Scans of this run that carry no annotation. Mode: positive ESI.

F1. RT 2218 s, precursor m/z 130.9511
DOMINANT (>30%) | 51.0257	77.0379	103.0562
INTERMEDIATE (10-30%) | 50.0152	53.0028	78.0418
MINOR (<10%) | 75.0233	104.0548	104.0668

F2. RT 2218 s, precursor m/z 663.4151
DOMINANT (>30%) | 439.1998	495.2679	551.3256	607.3922
INTERMEDIATE (10-30%) | 327.0791	383.1401

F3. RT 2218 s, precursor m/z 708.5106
DOMINANT (>30%) | 495.2625	551.3253	607.3894	663.4499	708.5040
INTERMEDIATE (10-30%) | 383.1411	439.1981
MINOR (<10%) | 327.0757

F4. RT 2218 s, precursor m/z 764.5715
DOMINANT (>30%) | 102.1282	495.2722
INTERMEDIATE (10-30%) | 101.0744	434.6970
MINOR (<10%) | 80.9483	167.0655	254.8297	551.3186	690.5657

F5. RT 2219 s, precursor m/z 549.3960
DOMINANT (>30%) | 549.3983
INTERMEDIATE (10-30%) | 71.0876	97.1012

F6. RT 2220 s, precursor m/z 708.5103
DOMINANT (>30%) | 495.2632	551.3231	607.3906	663.4529	708.5100
INTERMEDIATE (10-30%) | 439.1962
MINOR (<10%) | 327.0757	383.1342	383.1550

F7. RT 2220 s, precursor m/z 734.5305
DOMINANT (>30%) | 734.5305
MINOR (<10%) | 72.0836	80.9502

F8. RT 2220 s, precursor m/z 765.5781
DOMINANT (>30%) | 102.1276
INTERMEDIATE (10-30%) | 101.0725	196.8647	664.4344
MINOR (<10%) | 103.1288

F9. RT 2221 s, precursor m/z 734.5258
DOMINANT (>30%) | 72.0791	72.0832

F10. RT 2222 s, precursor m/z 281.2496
DOMINANT (>30%) | 149.0239	150.0309	151.0309
MINOR (<10%) | 57.0717	93.0355

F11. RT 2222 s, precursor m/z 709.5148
DOMINANT (>30%) | 496.2618	552.3260	608.3912	664.4509	709.5101
INTERMEDIATE (10-30%) | 440.2109	495.2654	551.3269
MINOR (<10%) | 327.0819	328.0779	383.1422	384.1465	439.2045	607.3649	607.3993	663.4541

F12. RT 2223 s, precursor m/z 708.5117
DOMINANT (>30%) | 439.2005	495.2620	551.3251	607.3931	663.4532	708.5106
INTERMEDIATE (10-30%) | 383.1426
MINOR (<10%) | 327.0800

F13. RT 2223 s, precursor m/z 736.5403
DOMINANT (>30%) | 439.1904	736.5326
INTERMEDIATE (10-30%) | 74.0986	607.3849	607.4232	663.4531
MINOR (<10%) | 495.2669

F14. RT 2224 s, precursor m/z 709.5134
DOMINANT (>30%) | 496.2682	608.3958	664.4563	709.5162
INTERMEDIATE (10-30%) | 439.2015	440.2021	495.2593	552.3416
MINOR (<10%) | 327.0818	328.0826	383.1272	383.1402	384.1317	496.1958	551.3304	552.2906	552.3190	607.3787	607.4163	608.3619	663.4393

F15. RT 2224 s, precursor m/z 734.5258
DOMINANT (>30%) | 72.0833	663.4237

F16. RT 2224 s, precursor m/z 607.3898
DOMINANT (>30%) | 327.0722	439.1979	495.2745	607.3881
INTERMEDIATE (10-30%) | 383.1397	439.2150	551.3093	551.3210
MINOR (<10%) | 327.0965

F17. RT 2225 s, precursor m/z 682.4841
DOMINANT (>30%) | 496.2569	497.2741	553.3353	608.3986	609.3846	609.4246	665.4508	665.4689
INTERMEDIATE (10-30%) | 384.1516	385.1500	440.2059	441.2177	497.2399	497.2619	608.3735	665.4133
MINOR (<10%) | 258.8223	439.1938

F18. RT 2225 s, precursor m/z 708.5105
DOMINANT (>30%) | 439.2042	495.2661	551.3283	607.3915	663.4532	708.5078
INTERMEDIATE (10-30%) | 383.1435
MINOR (<10%) | 327.0796

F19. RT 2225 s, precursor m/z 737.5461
DOMINANT (>30%) | 664.4537	737.5563
INTERMEDIATE (10-30%) | 383.1385	496.2554
MINOR (<10%) | 74.0952

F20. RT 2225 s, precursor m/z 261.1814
DOMINANT (>30%) | 134.9698	176.0020
INTERMEDIATE (10-30%) | 57.0791

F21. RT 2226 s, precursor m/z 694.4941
DOMINANT (>30%) | 495.2520	551.3441	607.4000	663.4317	663.4595
INTERMEDIATE (10-30%) | 309.2638	439.2103	551.3226
MINOR (<10%) | 383.1359

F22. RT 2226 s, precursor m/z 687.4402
DOMINANT (>30%) | 341.0093	342.0123	343.0113	344.0170	430.0907
INTERMEDIATE (10-30%) | 356.0659
MINOR (<10%) | 74.0468

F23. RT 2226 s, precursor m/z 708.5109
DOMINANT (>30%) | 495.2680	551.3272	607.3892	663.4537	708.5142
INTERMEDIATE (10-30%) | 383.1411	439.2013
MINOR (<10%) | 327.0777	706.2113

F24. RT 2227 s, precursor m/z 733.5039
DOMINANT (>30%) | 733.5026
INTERMEDIATE (10-30%) | 254.8204	261.8942
MINOR (<10%) | 69.0476	198.8686	328.7635

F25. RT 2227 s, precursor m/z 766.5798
DOMINANT (>30%) | 102.1259	766.5844
INTERMEDIATE (10-30%) | 103.1311	309.2785
MINOR (<10%) | 104.0667	281.8383

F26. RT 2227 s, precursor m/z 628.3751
DOMINANT (>30%) | 628.3661
INTERMEDIATE (10-30%) | 404.1215	516.2577
MINOR (<10%) | 136.0382

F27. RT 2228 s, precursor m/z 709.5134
DOMINANT (>30%) | 496.2648	552.3312	608.3949	664.4583	709.5088
INTERMEDIATE (10-30%) | 439.2040	440.2098	495.2691	607.3972
MINOR (<10%) | 327.0740	328.0829	383.1443	384.1466	439.2318	551.3250	663.4510

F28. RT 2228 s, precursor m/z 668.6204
DOMINANT (>30%) | 283.2668	311.2927	668.6130
INTERMEDIATE (10-30%) | 255.2291
MINOR (<10%) | 80.9485	255.2415	283.2434	311.2678	651.4771

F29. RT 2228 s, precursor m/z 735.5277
DOMINANT (>30%) | 735.5320
INTERMEDIATE (10-30%) | 72.0829	664.4728
MINOR (<10%) | 73.0886	272.8036	283.2654	439.2886	477.2650	689.5422

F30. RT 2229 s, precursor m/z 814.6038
DOMINANT (>30%) | 339.2880	603.5259	603.5560	814.5936
INTERMEDIATE (10-30%) | 339.2666	467.3815	603.5001
MINOR (<10%) | 601.6118	621.5445

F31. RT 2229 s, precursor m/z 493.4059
DOMINANT (>30%) | 493.4015
MINOR (<10%) | 81.0734

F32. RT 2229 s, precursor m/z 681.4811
DOMINANT (>30%) | 496.2690	552.3378	608.3941	664.4646
INTERMEDIATE (10-30%) | 440.2037	495.2708
MINOR (<10%) | 327.0784	328.0908	383.1252	384.1510	439.1907	439.2091	551.3119	551.3416	552.2759	607.3867	608.4208	664.4110

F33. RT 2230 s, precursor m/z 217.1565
DOMINANT (>30%) | 80.9504	199.1162
INTERMEDIATE (10-30%) | 161.1010
MINOR (<10%) | 72.0458	83.0510

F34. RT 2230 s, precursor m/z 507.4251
DOMINANT (>30%) | 278.1770	306.2200	307.1838	335.2354	384.3427	419.3086	444.3389	461.3662
INTERMEDIATE (10-30%) | 278.2194	291.2000

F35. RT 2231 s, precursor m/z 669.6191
DOMINANT (>30%) | 283.2651	311.2991	669.6235
INTERMEDIATE (10-30%) | 284.2588	312.2944
MINOR (<10%) | 255.2464	283.2393	284.2793	311.2797	312.3061

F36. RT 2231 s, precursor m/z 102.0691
DOMINANT (>30%) | 58.0673
INTERMEDIATE (10-30%) | 74.0974
MINOR (<10%) | 72.0811

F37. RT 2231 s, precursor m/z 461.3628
DOMINANT (>30%) | 416.2041
INTERMEDIATE (10-30%) | 107.0842	119.0869	120.0912	173.0983
MINOR (<10%) | 108.0899	135.0836

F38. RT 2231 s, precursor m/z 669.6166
DOMINANT (>30%) | 283.2669	284.2627	311.2908	669.6212
INTERMEDIATE (10-30%) | 283.2512	312.2990
MINOR (<10%) | 71.0877	256.2474	601.4181	651.4772

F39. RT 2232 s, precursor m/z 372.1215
DOMINANT (>30%) | 266.9996	267.9999	355.1088	356.0701
INTERMEDIATE (10-30%) | 80.9470	101.0621	111.0425	251.9720
MINOR (<10%) | 73.0483	73.0628	74.0540	129.0548	311.2873

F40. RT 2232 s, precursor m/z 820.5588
DOMINANT (>30%) | 820.5657
MINOR (<10%) | 549.4758

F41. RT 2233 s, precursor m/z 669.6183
DOMINANT (>30%) | 669.6249
INTERMEDIATE (10-30%) | 283.2655	284.2658	311.2961	312.3084
MINOR (<10%) | 80.9513	82.9456	138.9065	256.2416	283.2488	312.2826

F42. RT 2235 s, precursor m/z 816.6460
DOMINANT (>30%) | 133.0833	799.6552
INTERMEDIATE (10-30%) | 89.0604

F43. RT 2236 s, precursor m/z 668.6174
DOMINANT (>30%) | 283.2697	310.2883	311.2787	311.2995
INTERMEDIATE (10-30%) | 255.2367
MINOR (<10%) | 82.9462

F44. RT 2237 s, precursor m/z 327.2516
DOMINANT (>30%) | 57.0745	98.9848	152.0603	327.2527
INTERMEDIATE (10-30%) | 77.0422	105.0335	153.0661	168.0605	174.9886	215.0261	215.0324	226.0834	233.0317	251.0518
MINOR (<10%) | 51.0281	80.9727	99.1205	152.0751	215.0175	227.0886	228.0871

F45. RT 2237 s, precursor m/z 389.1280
DOMINANT (>30%) | 251.9649	267.9942	356.0603	356.0756	372.1007
INTERMEDIATE (10-30%) | 73.0485	74.0482	267.0052
MINOR (<10%) | 129.0516	133.0182	188.0241	251.9776

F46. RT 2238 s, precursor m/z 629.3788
DOMINANT (>30%) | 629.3769
INTERMEDIATE (10-30%) | 404.1320	517.2390
MINOR (<10%) | 134.0612	136.0432	405.1159	405.1320	516.2534	517.2637	517.2768

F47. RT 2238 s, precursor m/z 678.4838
DOMINANT (>30%) | 678.4905
MINOR (<10%) | 247.2115	256.8138

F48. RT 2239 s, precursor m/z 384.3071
DOMINANT (>30%) | 338.3443
INTERMEDIATE (10-30%) | 303.3062	321.3099
MINOR (<10%) | 55.0590	71.0853	81.0738	83.0871	97.0645	97.1006	107.0857	153.1273

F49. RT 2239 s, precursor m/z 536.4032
DOMINANT (>30%) | 281.0501	326.9670	415.0383
INTERMEDIATE (10-30%) | 147.0650	265.0195	355.0735
MINOR (<10%) | 73.0482	207.0289	221.0843	223.0610	248.9877	266.9988	280.1495	299.0701	326.9856	341.0237	503.1029	503.1146	519.1335

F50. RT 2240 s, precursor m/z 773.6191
DOMINANT (>30%) | 196.8687	342.3455	619.6498

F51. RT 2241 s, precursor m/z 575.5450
DOMINANT (>30%) | 282.2864
INTERMEDIATE (10-30%) | 81.0721
MINOR (<10%) | 80.9502

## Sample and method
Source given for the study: vinegar
Acquired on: Agilent 5977B,  TripleTOF5600
Sample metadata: material: commercial vinegar
Data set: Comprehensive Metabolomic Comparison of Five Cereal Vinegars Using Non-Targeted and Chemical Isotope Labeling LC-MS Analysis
